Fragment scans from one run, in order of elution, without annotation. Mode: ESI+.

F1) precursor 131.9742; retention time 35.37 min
strong (>30%): 97.010 88.005 121.966 98.008 62.930 86.097 90.904
medium (5-30%): 115.964 89.002 106.015 107.013 100.025 126.924 108.914 116.972 117.960 92.009
weak (<5%): 118.035 100.014 60.045 92.014 52.910

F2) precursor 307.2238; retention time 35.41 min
strong (>30%): 149.023 307.224
medium (5-30%): 71.086 57.071 85.102
weak (<5%): 116.942 123.089 167.034 67.055

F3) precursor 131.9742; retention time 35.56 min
strong (>30%): 97.010 121.966 62.930 86.097 88.005 98.008 90.904
medium (5-30%): 89.003 106.015 115.964 126.924 100.025 107.013 117.960 116.972 108.914 118.035 88.000
weak (<5%): 113.964 79.000 92.012 103.956 108.959

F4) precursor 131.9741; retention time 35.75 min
strong (>30%): 97.010 121.966 88.005 62.930 86.097 98.008
medium (5-30%): 90.904 115.965 89.003 106.015 107.013 100.025 117.960 118.035 116.972 126.925 90.899
weak (<5%): 60.045 79.997 108.914 89.007

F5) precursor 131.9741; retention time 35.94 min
strong (>30%): 97.010 86.097 98.008 121.966 62.930 88.005
medium (5-30%): 90.904 106.015 89.002 115.964 100.025 118.035 122.019 107.013 117.960 126.925 108.915
weak (<5%): 90.948 131.975 116.972 79.997 72.938 99.005 118.967

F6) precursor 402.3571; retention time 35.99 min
strong (>30%): 283.263 402.357
medium (5-30%): 212.985 194.974 358.145 57.071 71.086
weak (<5%): 184.990 166.979 335.129 85.102 193.068 347.692 145.166 202.762

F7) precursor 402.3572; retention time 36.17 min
strong (>30%): 283.263
medium (5-30%): 402.357 212.985 194.974 57.071 166.979 358.146 335.131
weak (<5%): 81.071 85.102

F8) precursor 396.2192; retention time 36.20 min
strong (>30%): 355.192 337.181 335.166
medium (5-30%): 353.178 333.151 373.204
weak (<5%): 243.838 204.174 82.943 213.039 113.081

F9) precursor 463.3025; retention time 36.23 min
strong (>30%): 463.302 71.086 57.071 149.023
medium (5-30%): 85.102 150.027 86.105 58.074 72.090 383.312 151.028 377.112 140.893 391.042 432.472

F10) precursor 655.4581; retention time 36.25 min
strong (>30%): 355.192 337.182 655.461
medium (5-30%): 335.166 353.176 333.151
weak (<5%): 373.205

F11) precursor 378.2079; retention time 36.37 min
strong (>30%): 355.192 337.182 335.167
medium (5-30%): 353.176 333.151 331.137 351.161
weak (<5%): 255.067 108.959 179.051 92.015 149.005 257.081

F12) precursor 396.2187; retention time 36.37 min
strong (>30%): 355.192 337.182 335.166
medium (5-30%): 353.176 333.151 373.203
weak (<5%): 257.083 331.134

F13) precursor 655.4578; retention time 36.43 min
strong (>30%): 355.192 337.182 655.459 335.166
medium (5-30%): 353.177 333.150 373.204
weak (<5%): 637.452

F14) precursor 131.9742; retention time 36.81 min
strong (>30%): 97.010 86.097 90.904 98.008 121.966 88.005 62.930
medium (5-30%): 89.002 106.015 115.964 107.013 126.924 118.035 100.025 108.914 79.000
weak (<5%): 92.012 117.960 72.938

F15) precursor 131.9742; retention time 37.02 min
strong (>30%): 97.010 98.008 88.005 90.904 86.097 121.966
medium (5-30%): 62.930 106.015 89.002 115.964 107.013 100.025 126.925 108.914 118.035
weak (<5%): 79.000 116.972 117.960

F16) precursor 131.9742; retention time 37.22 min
strong (>30%): 97.010 88.005 121.966 98.008 86.097 62.930
medium (5-30%): 106.015 90.904 107.013 115.964 89.002 100.025 117.960 116.972
weak (<5%): 92.012 113.964 79.884 100.014 80.940

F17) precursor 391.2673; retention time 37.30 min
strong (>30%): 149.023
medium (5-30%): 71.086 57.071 167.034
weak (<5%): 89.060

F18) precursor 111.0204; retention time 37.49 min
strong (>30%): 97.010 88.005
medium (5-30%): 106.015 111.021 78.995
weak (<5%): 69.071 87.004

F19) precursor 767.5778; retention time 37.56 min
strong (>30%): 321.239 469.329
medium (5-30%): 92.012 682.086 325.032 73.881

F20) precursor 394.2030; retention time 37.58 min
strong (>30%): 371.187
medium (5-30%): 351.160 369.172 353.175

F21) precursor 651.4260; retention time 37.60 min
strong (>30%): 371.187 651.427
medium (5-30%): 353.176 351.161 369.171

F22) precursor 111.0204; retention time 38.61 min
strong (>30%): 97.010 88.005
medium (5-30%): 106.015 111.021 69.071
weak (<5%): 78.995

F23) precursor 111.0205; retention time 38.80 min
strong (>30%): 97.010 88.005
medium (5-30%): 106.015 111.021 78.995
weak (<5%): 69.071

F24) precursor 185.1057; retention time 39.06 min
strong (>30%): 117.980 116.972
medium (5-30%): 57.071 159.990 157.975 161.969 129.980 132.967 71.086 131.996 115.964 133.975 114.956 175.985 134.958 139.988
weak (<5%): 135.990 93.956 179.980 57.936 85.102 98.962 53.003

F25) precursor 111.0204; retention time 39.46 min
strong (>30%): 97.010 88.005
medium (5-30%): 106.015 111.021
weak (<5%): 78.995 69.071

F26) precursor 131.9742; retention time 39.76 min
strong (>30%): 97.010 98.008 86.097 88.005 121.966 62.930
medium (5-30%): 106.015 89.002 115.964 90.904 118.035 116.972 79.998 126.925 122.020 117.960
weak (<5%): 100.014 100.025 107.013 75.097 119.155

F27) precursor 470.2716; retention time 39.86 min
strong (>30%): 190.032 162.037
medium (5-30%): 470.266 194.812 374.220 57.071 195.008

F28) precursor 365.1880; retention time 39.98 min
strong (>30%): 319.156 301.145 299.130
medium (5-30%): 342.173 337.167 89.060 283.136 324.163 281.120 297.113 279.103 92.011 71.086 93.081 57.071
weak (<5%): 88.933 61.030

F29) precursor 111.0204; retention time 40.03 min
strong (>30%): 97.010 88.005
medium (5-30%): 106.015 111.021
weak (<5%): 69.071 78.995

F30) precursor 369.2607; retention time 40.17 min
strong (>30%): 369.260 324.326
medium (5-30%): 92.013 57.071 300.855

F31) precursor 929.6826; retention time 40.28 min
strong (>30%): 469.328 483.343
medium (5-30%): 329.171 92.014 92.009 682.028
weak (<5%): 79.046

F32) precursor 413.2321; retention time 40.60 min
strong (>30%): 413.231 233.081
medium (5-30%): 301.108 242.094 289.143 188.983 329.174 195.029
weak (<5%): 92.011 269.155 104.027 140.028 66.937

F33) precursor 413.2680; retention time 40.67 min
strong (>30%): 233.080 289.143 195.028
medium (5-30%): 301.108 242.094 188.983 201.043 69.071 237.142 118.094 182.948 138.980 85.060 64.885

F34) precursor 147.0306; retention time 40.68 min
strong (>30%): 123.964 124.015
medium (5-30%): 142.025 64.928
weak (<5%): 97.008 122.020 105.954

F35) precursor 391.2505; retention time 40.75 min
strong (>30%): 149.023 148.990 167.001
medium (5-30%): 71.086 57.071 130.980 88.970 167.034
weak (<5%): 85.066

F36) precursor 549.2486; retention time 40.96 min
strong (>30%): 549.248
medium (5-30%): 521.255 421.238 433.200 493.260 61.028
weak (<5%): 447.217 476.217 420.230 449.231 92.013 461.198 406.217 516.395 210.083 61.025 533.184 191.158 76.025 69.081

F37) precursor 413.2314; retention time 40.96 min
strong (>30%): 413.231
medium (5-30%): 301.108 242.095 188.984 329.174 273.199
weak (<5%): 131.110 73.986

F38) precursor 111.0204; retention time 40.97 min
strong (>30%): 97.010 88.005
medium (5-30%): 106.015 111.021
weak (<5%): 79.000

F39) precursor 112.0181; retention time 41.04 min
strong (>30%): 98.008 89.002
medium (5-30%): 107.013 97.010

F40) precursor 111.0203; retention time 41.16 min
strong (>30%): 97.010 88.005
medium (5-30%): 106.015
weak (<5%): 111.021 78.995

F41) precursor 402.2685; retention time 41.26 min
strong (>30%): 402.269
medium (5-30%): 194.974 358.146 212.984 166.979 57.071 353.141 184.989 315.106 71.086 95.877 69.071 98.067 63.082 51.926

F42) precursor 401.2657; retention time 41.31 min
strong (>30%): 401.265
medium (5-30%): 193.977 211.987 352.143 92.012 125.021 334.134 238.001 214.986 229.996 183.993
weak (<5%): 255.288 373.279 68.968 170.118 297.344 256.816 209.109

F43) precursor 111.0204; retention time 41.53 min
strong (>30%): 97.010 88.005
medium (5-30%): 106.015

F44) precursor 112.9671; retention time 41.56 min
strong (>30%): 71.941 99.006 90.001
medium (5-30%): 89.951 71.930 108.011 107.962 72.938 90.948 98.008 70.029 108.959 112.967 89.003 86.035
weak (<5%): 85.051 57.071 96.008

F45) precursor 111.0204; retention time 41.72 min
strong (>30%): 97.010 88.005
medium (5-30%): 106.015
weak (<5%): 78.999

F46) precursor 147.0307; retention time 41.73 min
strong (>30%): 123.964 124.015
medium (5-30%): 142.025 64.928
weak (<5%): 105.954 122.019 97.008

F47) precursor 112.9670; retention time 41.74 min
strong (>30%): 71.941 99.006 89.951
medium (5-30%): 90.001 107.962 71.930 108.012 98.008 90.948 70.030 72.938 112.967 89.002 96.008 108.959 86.035
weak (<5%): 85.052 57.071

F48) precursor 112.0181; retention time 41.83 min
strong (>30%): 98.008 89.002
medium (5-30%): 107.013 97.010
weak (<5%): 88.005

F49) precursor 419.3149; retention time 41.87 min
strong (>30%): 149.023 71.086 57.071 85.102
medium (5-30%): 92.011 349.069 113.096 293.172 398.696 214.826
weak (<5%): 190.050 117.945 80.065

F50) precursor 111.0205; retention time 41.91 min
strong (>30%): 97.010 88.005
medium (5-30%): 106.015
weak (<5%): 111.021 78.995 79.000

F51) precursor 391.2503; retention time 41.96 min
strong (>30%): 149.023 148.990
medium (5-30%): 167.001 71.086 57.071 167.033 130.980 85.102
weak (<5%): 89.060

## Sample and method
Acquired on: Q Exactive
Method: iterative inclusion list acquisition
Material: sewage sludge
Data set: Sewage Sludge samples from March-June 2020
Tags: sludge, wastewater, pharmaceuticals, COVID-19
